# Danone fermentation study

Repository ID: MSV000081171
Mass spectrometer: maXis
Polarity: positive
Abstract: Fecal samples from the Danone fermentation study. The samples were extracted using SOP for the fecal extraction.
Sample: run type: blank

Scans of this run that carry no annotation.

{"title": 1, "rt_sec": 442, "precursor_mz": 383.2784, "masses": [113.0596, 117.0907, 127.0158, 154.0193, 164.9297, 184.8867, 199.0758, 205.1220, 213.0267, 325.0133, 336.8891, 348.2661, 367.3227, 383.2769], "heights": [4, 6, 5, 7, 11, 5, 6, 8, 5, 5, 5, 5, 5, 100]}

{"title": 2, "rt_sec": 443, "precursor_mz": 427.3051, "masses": [164.9233, 189.1279, 190.9092, 192.1363, 286.8431, 315.1097, 344.8170, 364.9257, 384.9441, 403.7901, 406.0363, 411.2709, 422.9638, 427.2998], "heights": [6, 4, 5, 5, 4, 5, 5, 5, 4, 5, 4, 4, 4, 100]}

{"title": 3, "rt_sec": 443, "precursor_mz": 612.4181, "masses": [173.0804, 197.9791, 273.1892, 301.2158, 332.8735, 336.0995, 337.1134, 348.7355, 365.0317, 544.9229, 577.9550, 608.5988, 610.4296, 612.4109], "heights": [12, 9, 10, 9, 10, 13, 11, 14, 12, 12, 9, 11, 10, 100]}

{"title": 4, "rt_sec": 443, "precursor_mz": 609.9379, "masses": [99.0413, 135.1012, 149.0598, 175.1324, 185.8892, 186.1263, 255.1729, 273.1977, 285.0478, 309.2231, 312.2909, 473.7688, 608.3729, 609.9373], "heights": [73, 83, 77, 98, 77, 80, 70, 92, 100, 70, 92, 67, 90, 83]}

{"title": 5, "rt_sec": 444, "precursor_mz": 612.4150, "masses": [81.0303, 117.0897, 217.0636, 244.1608, 301.1019, 331.2182, 337.1079, 518.6910, 572.4102, 574.8602, 601.4259, 609.9509, 610.4382, 612.4093], "heights": [9, 15, 7, 7, 6, 12, 10, 6, 9, 9, 11, 8, 9, 100]}

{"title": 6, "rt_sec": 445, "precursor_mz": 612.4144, "masses": [101.0944, 117.0922, 175.1336, 186.1222, 273.1909, 337.1031, 390.2780, 461.9520, 524.3351, 604.2332, 609.9539, 610.4706, 610.5625, 612.4127], "heights": [5, 6, 7, 6, 4, 9, 4, 4, 5, 5, 10, 7, 5, 100]}

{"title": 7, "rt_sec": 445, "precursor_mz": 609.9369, "masses": [77.0609, 117.0887, 118.0863, 124.0520, 158.9654, 173.0799, 244.1562, 284.8914, 338.1096, 344.8506, 388.2483, 447.2887, 514.8235, 561.1058], "heights": [39, 100, 29, 37, 34, 28, 32, 40, 45, 29, 29, 32, 27, 35]}

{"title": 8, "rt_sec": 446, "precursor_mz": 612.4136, "masses": [87.0445, 175.1376, 186.1227, 244.1700, 273.1905, 300.1195, 302.7267, 310.2563, 337.1107, 352.3609, 610.3035, 610.3522, 610.4470, 612.4153], "heights": [6, 5, 3, 7, 5, 4, 5, 4, 7, 4, 4, 5, 4, 100]}

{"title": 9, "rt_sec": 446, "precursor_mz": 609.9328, "masses": [83.0350, 99.0798, 117.0904, 175.1332, 186.1230, 215.1460, 235.0949, 283.2657, 317.0095, 350.1873, 365.1410, 501.6855, 517.4203, 575.0653], "heights": [16, 15, 100, 63, 15, 31, 18, 15, 15, 28, 16, 25, 15, 19]}

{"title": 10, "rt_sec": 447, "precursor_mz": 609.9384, "masses": [117.0886, 137.1044, 178.1138, 186.1243, 244.1692, 254.0362, 281.1712, 337.1261, 365.1441, 391.0824, 515.1255, 537.5546, 570.9401, 600.3047], "heights": [92, 89, 75, 72, 67, 97, 94, 83, 86, 75, 100, 97, 75, 72]}

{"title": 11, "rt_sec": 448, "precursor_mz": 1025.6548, "masses": [87.0316, 101.0928, 444.7415, 457.2741, 656.8777, 755.2434, 831.5138, 921.6043, 979.6467, 979.7084, 997.1479, 1009.9802, 1021.7214, 1025.6619], "heights": [6, 8, 5, 5, 4, 6, 6, 6, 17, 5, 5, 5, 11, 100]}

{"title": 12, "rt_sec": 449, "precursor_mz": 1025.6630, "masses": [87.0421, 112.8908, 113.0716, 145.0856, 203.1357, 334.0772, 365.1367, 608.8543, 630.0332, 812.2158, 979.6678, 1021.7137, 1022.7062, 1025.6604], "heights": [6, 5, 3, 3, 5, 3, 5, 4, 4, 4, 7, 14, 4, 100]}

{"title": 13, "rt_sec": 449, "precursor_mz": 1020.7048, "masses": [87.0433, 203.1342, 241.1036, 337.1076, 338.1075, 351.0322, 365.1422, 400.2834, 539.7438, 647.3845, 694.6531, 979.6525, 980.6378, 1020.6910], "heights": [100, 33, 34, 55, 57, 34, 67, 33, 43, 33, 41, 66, 42, 55]}

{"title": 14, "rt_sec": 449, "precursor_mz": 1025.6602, "masses": [87.0432, 226.1473, 261.1717, 262.1727, 319.2039, 353.0970, 396.8012, 502.8433, 605.4519, 934.6715, 979.6487, 980.6513, 1021.7003, 1025.6604], "heights": [6, 3, 3, 4, 8, 4, 4, 6, 3, 4, 11, 4, 7, 100]}

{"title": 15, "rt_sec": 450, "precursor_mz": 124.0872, "masses": [123.0902, 124.0389, 124.0867], "heights": [12, 4, 100]}

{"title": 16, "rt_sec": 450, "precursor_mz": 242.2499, "masses": [85.0931, 111.1104, 128.1482, 142.9277, 142.9493, 199.1256, 217.9299, 229.0863, 238.9651, 242.2467], "heights": [6, 7, 7, 7, 16, 8, 5, 5, 10, 100]}

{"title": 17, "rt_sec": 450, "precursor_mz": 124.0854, "masses": [115.9679, 124.0856], "heights": [7, 100]}

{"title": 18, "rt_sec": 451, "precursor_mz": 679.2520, "masses": [142.9386, 183.1909, 243.0922, 313.1978, 322.8511, 335.2245, 337.1024, 338.1123, 365.1367, 366.0651, 366.1400, 367.1365, 426.3976, 677.3765], "heights": [2, 3, 2, 2, 3, 2, 53, 7, 100, 4, 23, 2, 3, 4]}

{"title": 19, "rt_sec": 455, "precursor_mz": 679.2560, "masses": [121.1057, 162.0075, 310.2476, 337.1031, 338.1127, 365.0822, 365.1364, 366.1406, 367.1360, 677.4183], "heights": [2, 3, 3, 43, 8, 3, 100, 19, 5, 4]}

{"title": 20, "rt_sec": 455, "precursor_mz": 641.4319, "masses": [117.0880, 211.1331, 214.7623, 224.1467, 312.3003, 331.2299, 337.1052, 365.1290, 389.7809, 535.1935, 636.9620, 638.9539, 639.4601, 641.4401], "heights": [13, 7, 10, 6, 9, 9, 15, 10, 8, 6, 6, 17, 10, 100]}

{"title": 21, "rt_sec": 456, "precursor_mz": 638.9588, "masses": [133.0856, 157.1228, 175.1295, 186.1253, 200.1355, 215.1436, 235.1164, 291.2145, 323.0201, 341.2133, 366.1399, 430.2677, 580.3198, 638.9536], "heights": [63, 38, 29, 55, 37, 100, 35, 29, 36, 34, 32, 30, 29, 36]}

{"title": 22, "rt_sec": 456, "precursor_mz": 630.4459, "masses": [117.0913, 157.1023, 175.1351, 186.1254, 215.1442, 233.1726, 254.2005, 273.1868, 291.2091, 298.1724, 302.2061, 331.2285, 337.1023, 430.3135], "heights": [100, 18, 42, 38, 28, 23, 11, 11, 16, 11, 14, 19, 27, 16]}

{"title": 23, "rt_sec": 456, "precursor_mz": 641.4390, "masses": [157.1053, 186.1257, 204.1392, 208.9995, 244.1656, 255.1868, 307.3133, 313.2483, 519.1149, 558.8806, 638.9180, 638.9594, 639.6286, 641.4365], "heights": [6, 6, 3, 2, 3, 2, 4, 3, 3, 2, 3, 5, 4, 100]}

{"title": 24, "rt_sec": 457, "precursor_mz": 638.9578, "masses": [117.0897, 164.9299, 173.0229, 215.1416, 233.1764, 253.1458, 259.0959, 325.2752, 331.2302, 337.1083, 338.1136, 630.4321, 634.5880, 638.9579], "heights": [52, 35, 30, 64, 73, 30, 39, 30, 31, 100, 39, 66, 43, 60]}

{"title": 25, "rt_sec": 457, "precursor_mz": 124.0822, "masses": [83.0613, 84.0524, 115.9613], "heights": [100, 61, 100]}

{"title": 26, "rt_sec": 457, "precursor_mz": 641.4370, "masses": [99.0809, 117.0896, 186.9151, 244.1682, 302.7146, 313.2057, 331.2297, 347.0139, 413.6548, 429.2873, 638.9466, 639.4465, 639.4883, 641.4354], "heights": [3, 12, 3, 6, 3, 4, 5, 4, 4, 4, 6, 4, 4, 100]}

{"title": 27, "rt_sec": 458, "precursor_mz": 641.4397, "masses": [99.0788, 117.0901, 148.0032, 173.1222, 175.1392, 215.0835, 233.1767, 273.1886, 337.1050, 365.1240, 631.4427, 638.9622, 639.4611, 641.4338], "heights": [6, 14, 5, 4, 5, 4, 4, 10, 6, 4, 6, 9, 5, 100]}

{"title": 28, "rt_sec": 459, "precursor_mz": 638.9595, "masses": [186.1296, 209.0429, 233.1839, 260.8679, 273.1928, 302.2149, 331.1959, 337.1005, 346.1496, 360.7518, 635.4001, 635.5256, 637.3599, 638.9607], "heights": [75, 57, 57, 69, 61, 71, 55, 57, 61, 75, 63, 67, 78, 100]}

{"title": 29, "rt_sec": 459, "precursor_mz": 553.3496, "masses": [87.0442, 164.9316, 287.1986, 337.1040, 459.8577, 463.5141, 528.4997, 530.3418, 536.9963, 550.6255, 551.3858, 551.6207, 551.6482, 553.3455], "heights": [12, 6, 7, 8, 5, 7, 6, 6, 6, 25, 9, 9, 8, 100]}

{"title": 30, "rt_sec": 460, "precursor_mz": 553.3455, "masses": [87.0422, 89.0605, 203.1310, 225.0412, 258.1615, 285.0120, 287.1811, 296.3341, 337.0998, 355.2618, 550.5518, 550.6312, 551.6457, 553.3442], "heights": [27, 6, 6, 10, 7, 6, 6, 9, 7, 6, 7, 58, 19, 100]}

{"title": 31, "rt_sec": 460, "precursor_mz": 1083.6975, "masses": [87.0458, 131.0868, 148.0033, 327.1994, 354.9930, 591.1378, 601.7936, 689.4515, 805.4440, 927.6381, 1037.6483, 1038.6909, 1079.7228, 1083.7086], "heights": [5, 6, 5, 6, 5, 5, 9, 6, 5, 7, 6, 9, 5, 100]}

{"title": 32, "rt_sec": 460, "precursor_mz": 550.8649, "masses": [87.0456, 164.9346, 213.1269, 229.1415, 287.1901, 296.8964, 298.3489, 313.2955, 316.7060, 337.1080, 396.9879, 530.3368, 536.9742, 550.8732], "heights": [100, 28, 23, 23, 28, 25, 34, 28, 35, 57, 24, 45, 54, 73]}

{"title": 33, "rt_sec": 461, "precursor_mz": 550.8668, "masses": [87.0441, 117.0919, 147.1030, 203.1290, 254.8587, 258.1808, 261.1364, 288.1859, 337.1096, 347.0199, 387.2452, 454.7499, 513.0438, 530.3589], "heights": [100, 57, 31, 40, 29, 69, 34, 41, 92, 35, 31, 31, 41, 59]}

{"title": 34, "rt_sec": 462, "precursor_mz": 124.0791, "masses": [116.9668], "heights": [100]}

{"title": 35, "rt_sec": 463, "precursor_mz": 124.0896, "masses": [101.9464, 108.0671, 115.9635, 116.9747, 124.0871], "heights": [6, 5, 4, 7, 100]}

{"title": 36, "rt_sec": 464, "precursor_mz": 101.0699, "masses": [88.9987, 98.0027, 101.0701], "heights": [9, 18, 100]}

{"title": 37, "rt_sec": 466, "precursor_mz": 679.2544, "masses": [164.9316, 266.1826, 296.9334, 337.1037, 338.1117, 365.0931, 365.1360, 366.0971, 366.1418, 367.1362, 403.9636, 524.3603, 676.5028, 677.4247], "heights": [4, 4, 3, 51, 11, 7, 100, 3, 27, 6, 4, 3, 3, 7]}

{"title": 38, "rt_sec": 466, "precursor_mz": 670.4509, "masses": [117.0815, 186.1289, 205.8853, 215.1409, 233.1781, 244.1582, 285.2480, 327.2848, 379.8301, 659.4184, 668.4865, 668.6293, 668.7769, 670.4550], "heights": [8, 8, 7, 9, 11, 6, 7, 6, 10, 9, 9, 7, 9, 100]}

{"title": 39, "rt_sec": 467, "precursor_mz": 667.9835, "masses": [101.0636, 117.0918, 136.0576, 175.1326, 186.1248, 186.9126, 207.9133, 283.8895, 288.8434, 302.2090, 337.0911, 347.2148, 389.2619, 664.6111], "heights": [47, 74, 48, 76, 81, 53, 44, 45, 44, 58, 100, 50, 42, 55]}

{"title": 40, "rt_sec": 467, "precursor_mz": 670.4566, "masses": [117.0890, 186.1212, 226.1654, 274.1925, 302.2123, 337.1059, 349.2514, 473.9818, 583.0451, 649.6038, 659.4534, 667.6316, 667.9684, 670.4548], "heights": [5, 7, 3, 4, 7, 5, 4, 4, 3, 5, 6, 3, 12, 100]}

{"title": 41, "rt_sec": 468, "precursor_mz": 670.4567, "masses": [81.0336, 117.0898, 175.1343, 186.1212, 233.1754, 273.1749, 319.2207, 573.0883, 601.6204, 659.4167, 663.5899, 667.9512, 667.9899, 670.4560], "heights": [4, 11, 7, 4, 5, 5, 3, 3, 3, 3, 3, 5, 9, 100]}

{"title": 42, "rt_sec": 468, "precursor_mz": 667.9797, "masses": [117.0880, 175.1317, 197.1451, 233.1704, 244.1669, 263.1290, 283.2568, 311.2907, 338.1096, 391.3331, 551.3582, 664.8820, 665.4471, 667.9785], "heights": [100, 45, 31, 64, 59, 35, 45, 45, 48, 35, 26, 26, 28, 60]}

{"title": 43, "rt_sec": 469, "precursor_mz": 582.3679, "masses": [87.0424, 101.0766, 145.0817, 184.8915, 200.1223, 200.1334, 229.1469, 271.1672, 344.9757, 399.2352, 559.8611, 580.3809, 580.4021, 582.3691], "heights": [22, 4, 5, 3, 4, 5, 5, 4, 4, 5, 4, 8, 7, 100]}

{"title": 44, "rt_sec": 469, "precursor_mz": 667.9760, "masses": [101.0952, 115.0749, 117.0903, 175.1306, 215.1403, 233.1689, 273.1932, 302.6957, 337.1052, 517.1226, 656.9968, 659.4651, 664.9581, 667.9834], "heights": [41, 32, 95, 37, 42, 41, 38, 33, 48, 30, 47, 41, 30, 100]}

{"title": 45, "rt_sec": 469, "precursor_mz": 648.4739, "masses": [108.0896, 115.0775, 117.0896, 166.1264, 175.1310, 186.9146, 204.1549, 233.1717, 234.1856, 337.0445, 337.1049, 338.1070], "heights": [3, 3, 16, 4, 10, 3, 2, 6, 4, 6, 100, 11]}

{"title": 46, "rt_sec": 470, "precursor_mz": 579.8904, "masses": [81.0325, 87.0442, 88.0571, 195.9416, 200.1212, 203.1262, 247.2500, 261.1716, 262.9152, 287.6816, 319.2146, 393.9911, 577.4246, 579.8880], "heights": [18, 100, 18, 16, 45, 58, 16, 18, 18, 31, 16, 15, 17, 25]}

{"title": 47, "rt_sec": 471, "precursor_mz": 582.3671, "masses": [81.0302, 87.0444, 118.0945, 200.1224, 203.1283, 258.1630, 338.1038, 395.2375, 473.2947, 486.6936, 579.8895, 580.3912, 580.4869, 582.3674], "heights": [4, 20, 4, 10, 6, 4, 4, 3, 4, 3, 4, 7, 3, 100]}

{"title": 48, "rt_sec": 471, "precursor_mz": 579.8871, "masses": [77.0058, 83.0829, 87.0432, 87.0588, 173.1338, 203.1317, 262.9135, 297.2981, 319.2118, 345.7269, 365.1342, 375.0588, 399.3365, 579.8859], "heights": [33, 29, 92, 36, 41, 50, 54, 26, 33, 33, 47, 27, 32, 100]}

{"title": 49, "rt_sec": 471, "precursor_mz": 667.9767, "masses": [87.0465, 117.0900, 175.1294, 215.1280, 225.1587, 283.2758, 309.2238, 317.8490, 337.1115, 566.3720, 569.4708, 603.4039, 659.4590, 667.9739], "heights": [18, 100, 51, 21, 26, 27, 19, 22, 36, 20, 19, 19, 33, 45]}

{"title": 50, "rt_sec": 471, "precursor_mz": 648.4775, "masses": [87.0444, 108.0856, 115.0765, 117.0924, 166.1335, 175.1000, 175.1321, 233.1750, 337.1052, 338.1097], "heights": [3, 3, 3, 15, 2, 2, 9, 6, 100, 11]}

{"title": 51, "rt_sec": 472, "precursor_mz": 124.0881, "masses": [83.0619, 101.9447, 115.9665, 124.0870], "heights": [3, 3, 4, 100]}

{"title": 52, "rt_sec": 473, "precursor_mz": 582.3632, "masses": [87.0430, 145.0895, 203.1319, 226.9278, 365.1432, 395.7823, 418.7549, 499.3654, 559.3683, 559.8705, 579.6501, 579.8939, 580.5959, 582.3665], "heights": [16, 8, 9, 8, 7, 8, 10, 7, 15, 7, 9, 11, 8, 100]}

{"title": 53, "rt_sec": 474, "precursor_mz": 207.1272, "masses": [83.0592, 124.0867, 148.0877, 150.0670, 151.0856, 164.1177, 165.0726, 165.1130, 166.0979, 166.1170, 207.1234], "heights": [20, 13, 29, 8, 5, 4, 6, 100, 29, 18, 85]}

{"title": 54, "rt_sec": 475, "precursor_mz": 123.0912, "masses": [83.0567, 123.0921], "heights": [16, 100]}

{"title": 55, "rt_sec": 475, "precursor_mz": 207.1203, "masses": [84.0641, 128.1436, 148.0852, 149.0840, 165.1124, 166.0981, 167.0997, 207.1241], "heights": [4, 4, 54, 3, 100, 28, 9, 98]}

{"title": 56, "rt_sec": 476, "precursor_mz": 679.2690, "masses": [87.0429, 159.1124, 175.1294, 191.0574, 216.8324, 337.1057, 338.1078, 349.2586, 365.1350, 366.1387, 367.1555, 573.3934, 677.4014, 677.5135], "heights": [3, 3, 3, 3, 3, 37, 13, 3, 100, 20, 4, 3, 6, 4]}

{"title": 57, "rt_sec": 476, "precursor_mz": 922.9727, "masses": [175.9902, 247.9310, 319.9311, 321.9295, 433.9430, 453.9500, 543.9581, 545.9498, 565.9654, 566.9620, 657.9658, 677.9739, 789.9877, 790.9847], "heights": [11, 20, 14, 27, 11, 21, 10, 14, 37, 9, 12, 66, 100, 11]}

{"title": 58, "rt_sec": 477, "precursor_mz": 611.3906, "masses": [87.0449, 229.1325, 293.1932, 309.8859, 316.2098, 365.0992, 378.2552, 416.7052, 429.2898, 445.2308, 512.8848, 608.9066, 609.3969, 611.3864], "heights": [30, 8, 7, 11, 17, 7, 7, 7, 7, 7, 13, 10, 22, 100]}

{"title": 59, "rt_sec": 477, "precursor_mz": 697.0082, "masses": [117.0889, 149.0642, 167.0719, 187.1349, 219.0852, 311.2784, 319.2069, 337.1047, 365.1425, 448.2654, 545.3593, 612.3915, 694.3337, 694.5490], "heights": [30, 37, 23, 56, 30, 25, 24, 100, 24, 24, 27, 26, 24, 24]}

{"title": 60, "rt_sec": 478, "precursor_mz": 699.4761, "masses": [117.0905, 175.1292, 186.1245, 215.1482, 244.1700, 298.8182, 337.1039, 365.1375, 610.1318, 688.9967, 696.6543, 696.9901, 697.5048, 699.4731], "heights": [22, 8, 11, 6, 7, 7, 9, 10, 9, 8, 7, 14, 9, 100]}

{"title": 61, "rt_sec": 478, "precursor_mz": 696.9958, "masses": [117.0882, 149.0636, 175.1311, 186.1217, 233.1809, 249.9005, 283.2566, 328.7462, 337.1019, 365.1308, 369.8048, 662.1492, 680.8377, 696.9963], "heights": [37, 44, 39, 52, 77, 33, 40, 36, 97, 56, 41, 39, 36, 100]}

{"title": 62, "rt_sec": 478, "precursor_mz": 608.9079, "masses": [81.0323, 87.0440, 108.0817, 117.0908, 200.1169, 203.1285, 215.1437, 229.1349, 282.2904, 284.1425, 417.2366, 430.2963, 564.9778, 608.9120], "heights": [10, 100, 15, 16, 25, 12, 15, 24, 12, 13, 22, 11, 12, 46]}

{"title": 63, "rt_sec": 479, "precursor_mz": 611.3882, "masses": [81.0301, 87.0436, 88.0453, 200.1187, 203.1252, 233.1721, 337.1033, 354.2330, 417.2459, 588.3917, 588.8882, 608.9216, 609.4077, 611.3907], "heights": [10, 44, 4, 10, 4, 3, 4, 4, 3, 7, 3, 13, 8, 100]}

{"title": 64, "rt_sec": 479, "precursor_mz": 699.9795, "masses": [117.0922, 215.1497, 221.1430, 302.2057, 337.1010, 455.3211, 500.9832, 545.3628, 613.4417, 687.8311, 697.0164, 697.4940, 698.0037, 699.9826], "heights": [11, 9, 4, 7, 8, 5, 4, 5, 4, 4, 10, 7, 7, 100]}

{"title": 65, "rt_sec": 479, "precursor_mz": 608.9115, "masses": [81.0284, 87.0434, 145.0887, 157.1200, 164.9322, 203.1291, 229.1385, 258.1638, 284.6978, 365.1297, 514.3465, 605.4640, 607.3748, 608.9168], "heights": [23, 100, 13, 11, 17, 10, 10, 33, 10, 12, 10, 11, 16, 65]}

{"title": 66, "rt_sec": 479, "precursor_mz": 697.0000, "masses": [117.0935, 170.1994, 175.1312, 176.1281, 186.1239, 271.0544, 273.1859, 337.1102, 447.2960, 563.3790, 597.5344, 688.9786, 694.5238, 697.0028], "heights": [40, 21, 38, 26, 26, 20, 26, 26, 24, 29, 20, 42, 32, 100]}

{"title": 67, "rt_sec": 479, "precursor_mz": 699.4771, "masses": [117.0891, 175.1343, 186.1244, 215.1462, 233.1754, 244.1659, 273.1873, 337.1038, 338.1110, 688.4885, 688.9905, 696.9993, 697.4983, 699.4753], "heights": [10, 5, 5, 3, 5, 8, 6, 8, 5, 4, 5, 19, 10, 100]}

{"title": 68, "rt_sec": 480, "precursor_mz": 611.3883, "masses": [81.0309, 87.0439, 99.0871, 168.0768, 200.1233, 203.1284, 229.1527, 258.1667, 355.2487, 589.3700, 608.9103, 609.4207, 609.6064, 611.3878], "heights": [6, 17, 3, 4, 8, 5, 3, 4, 3, 4, 12, 5, 3, 100]}

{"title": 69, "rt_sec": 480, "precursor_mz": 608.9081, "masses": [87.0431, 101.0869, 145.0831, 203.1255, 258.1523, 284.2695, 310.1094, 337.1033, 452.9103, 475.2863, 588.3702, 588.8914, 606.3690, 608.9086], "heights": [100, 17, 16, 15, 19, 15, 14, 26, 14, 20, 14, 29, 15, 93]}

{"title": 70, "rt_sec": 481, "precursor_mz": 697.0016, "masses": [116.0851, 117.0908, 142.9431, 186.1212, 215.1432, 273.1799, 331.2334, 337.1037, 397.3240, 633.5728, 677.6172, 688.9783, 694.5284, 697.0074], "heights": [24, 68, 23, 26, 47, 26, 33, 35, 23, 25, 21, 33, 21, 100]}

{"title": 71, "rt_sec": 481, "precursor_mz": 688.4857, "masses": [81.0301, 99.0770, 117.0918, 118.0935, 175.1333, 186.1245, 215.1455, 230.0631, 233.1748, 244.1650, 273.1870, 291.7187, 337.1123, 685.4276], "heights": [11, 7, 100, 10, 41, 33, 12, 6, 18, 18, 26, 8, 7, 8]}

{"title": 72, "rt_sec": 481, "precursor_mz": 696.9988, "masses": [117.0900, 175.1315, 213.1613, 215.1497, 233.1609, 273.1877, 291.2196, 313.1863, 329.2024, 331.2303, 337.1007, 518.3195, 627.5170, 697.0065], "heights": [67, 62, 15, 15, 16, 42, 39, 19, 15, 22, 42, 15, 25, 100]}

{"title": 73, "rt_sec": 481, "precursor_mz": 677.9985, "masses": [108.0842, 115.0742, 117.0912, 118.0948, 164.9327, 175.1325, 218.1990, 233.1761, 234.1734, 337.1050, 338.1050, 365.0873, 365.1342, 366.1375], "heights": [3, 4, 25, 5, 5, 11, 3, 12, 4, 52, 16, 5, 100, 18]}

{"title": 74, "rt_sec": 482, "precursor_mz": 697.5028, "masses": [117.0907, 175.1329, 197.1159, 215.1433, 244.1663, 273.1889, 302.2052, 313.2016, 331.2181, 337.1068, 640.9320, 688.4875, 695.9841, 697.4943], "heights": [95, 46, 18, 35, 19, 38, 37, 18, 20, 22, 19, 26, 26, 100]}

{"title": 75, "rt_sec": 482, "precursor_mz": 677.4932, "masses": [117.0898, 146.1110, 173.1199, 175.1326, 233.1736, 291.2155, 337.1034, 338.1033, 349.2740, 365.0473, 365.1378, 366.1386, 367.1390, 677.4871], "heights": [11, 7, 3, 32, 8, 7, 25, 10, 3, 3, 100, 12, 5, 4]}

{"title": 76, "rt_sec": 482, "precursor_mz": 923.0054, "masses": [175.9908, 229.9201, 247.9313, 248.9156, 250.9104, 319.9332, 321.9314, 433.9465, 545.9527, 565.9628, 677.9739, 789.9892, 790.9906, 923.0139], "heights": [7, 7, 23, 6, 10, 10, 6, 8, 6, 20, 40, 56, 11, 100]}

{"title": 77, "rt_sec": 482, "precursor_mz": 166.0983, "masses": [84.0423, 124.0842, 124.9706, 125.0910, 135.0830, 148.0853, 149.1304, 166.0988], "heights": [6, 51, 8, 7, 5, 8, 6, 100]}

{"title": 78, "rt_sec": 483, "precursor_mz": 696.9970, "masses": [117.0919, 175.1344, 186.1244, 215.1444, 273.1807, 291.2208, 337.1110, 365.1352, 447.3156, 686.0244, 688.9814, 694.4681, 694.5289, 697.0052], "heights": [38, 30, 36, 49, 37, 35, 48, 22, 26, 23, 28, 22, 26, 100]}

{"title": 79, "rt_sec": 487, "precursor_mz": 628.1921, "masses": [223.0649, 225.0408, 226.0435, 285.0106, 299.0628, 300.0585, 355.0683, 357.0626, 359.0301, 371.1020, 372.1022, 373.1046, 445.1254, 446.1129], "heights": [34, 24, 21, 51, 61, 18, 62, 19, 21, 100, 28, 29, 23, 18]}

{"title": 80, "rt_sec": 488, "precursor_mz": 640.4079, "masses": [87.0435, 203.1279, 233.1828, 258.1526, 287.1901, 337.0997, 388.2396, 447.7234, 593.5309, 636.5851, 637.1676, 637.9278, 638.4337, 640.4092], "heights": [23, 6, 4, 4, 4, 7, 4, 4, 4, 4, 5, 15, 14, 100]}

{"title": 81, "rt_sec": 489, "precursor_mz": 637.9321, "masses": [81.0299, 87.0427, 99.0795, 120.9666, 200.1204, 258.1648, 260.1175, 316.2038, 531.8378, 590.5630, 618.4214, 634.7578, 635.4584, 635.9598], "heights": [14, 100, 17, 12, 31, 29, 11, 11, 12, 15, 12, 12, 15, 15]}

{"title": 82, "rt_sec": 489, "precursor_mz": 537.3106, "masses": [99.0854, 115.0761, 135.0999, 173.1206, 175.1283, 180.9618, 282.2838, 283.2818, 299.3029, 301.6948, 328.1961, 420.7688, 497.2285, 537.3101], "heights": [5, 5, 5, 5, 5, 4, 20, 5, 5, 4, 4, 4, 5, 100]}

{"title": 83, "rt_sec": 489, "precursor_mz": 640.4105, "masses": [87.0438, 200.1179, 201.1201, 229.1367, 283.2621, 287.1852, 588.8789, 617.4122, 617.9120, 637.9338, 638.3843, 638.4272, 638.4692, 640.4089], "heights": [23, 4, 4, 9, 3, 6, 3, 3, 5, 21, 3, 9, 4, 100]}

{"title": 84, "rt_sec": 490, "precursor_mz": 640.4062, "masses": [87.0431, 168.0783, 200.1237, 229.1403, 244.1745, 287.6892, 337.1027, 533.3208, 616.8322, 618.3956, 637.9407, 638.3768, 638.4218, 640.4085], "heights": [22, 4, 4, 6, 4, 5, 7, 4, 4, 5, 22, 5, 8, 100]}

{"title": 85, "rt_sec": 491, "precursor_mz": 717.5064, "masses": [99.0833, 101.0985, 117.0908, 175.1332, 186.1214, 215.1454, 229.1432, 233.1734, 244.1657, 288.8639, 291.2149, 302.2164, 337.0942, 389.2547], "heights": [12, 11, 100, 51, 43, 38, 9, 16, 23, 10, 18, 15, 10, 10]}

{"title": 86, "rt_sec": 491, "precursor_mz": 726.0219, "masses": [81.0331, 117.0902, 118.0911, 175.1319, 186.1248, 215.1457, 273.1909, 337.1049, 640.9120, 679.4568, 717.9988, 723.6027, 724.0353, 726.0265], "heights": [36, 94, 33, 34, 43, 33, 55, 41, 23, 24, 24, 100, 21, 100]}

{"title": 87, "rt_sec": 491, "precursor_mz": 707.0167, "masses": [87.0440, 117.0906, 118.0945, 146.1090, 175.1349, 204.1498, 233.1695, 234.1797, 337.1060, 349.2570, 365.1359, 366.1392, 703.6265, 704.6311], "heights": [19, 50, 19, 8, 39, 11, 10, 8, 8, 9, 100, 36, 22, 17]}

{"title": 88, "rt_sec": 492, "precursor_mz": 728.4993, "masses": [115.0744, 117.0893, 175.1276, 186.1214, 233.1740, 244.1578, 273.1841, 313.1994, 337.1042, 447.2892, 717.5087, 726.0255, 726.5234, 728.4985], "heights": [2, 7, 2, 3, 4, 3, 3, 2, 2, 2, 3, 7, 5, 100]}

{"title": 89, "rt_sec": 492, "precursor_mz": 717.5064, "masses": [81.0294, 99.0783, 101.0971, 117.0904, 157.1019, 175.1333, 186.1217, 215.1422, 233.1758, 244.1649, 253.1825, 255.1618, 389.2513, 603.3993], "heights": [16, 26, 15, 100, 11, 38, 24, 15, 21, 19, 9, 8, 9, 8]}

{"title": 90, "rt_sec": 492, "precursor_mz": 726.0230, "masses": [117.0906, 118.0935, 157.1259, 175.1310, 176.1092, 205.7719, 215.1447, 244.1672, 264.1696, 291.2187, 337.0960, 718.0060, 723.5915, 726.0173], "heights": [100, 24, 23, 40, 22, 21, 22, 56, 26, 32, 22, 23, 53, 91]}

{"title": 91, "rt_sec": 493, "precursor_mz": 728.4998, "masses": [99.0787, 117.0897, 175.1319, 233.1774, 291.2173, 302.2166, 313.1920, 338.1077, 717.5114, 725.4865, 725.8350, 726.0291, 726.5210, 728.4966], "heights": [2, 8, 4, 2, 2, 3, 2, 2, 3, 2, 2, 12, 9, 100]}
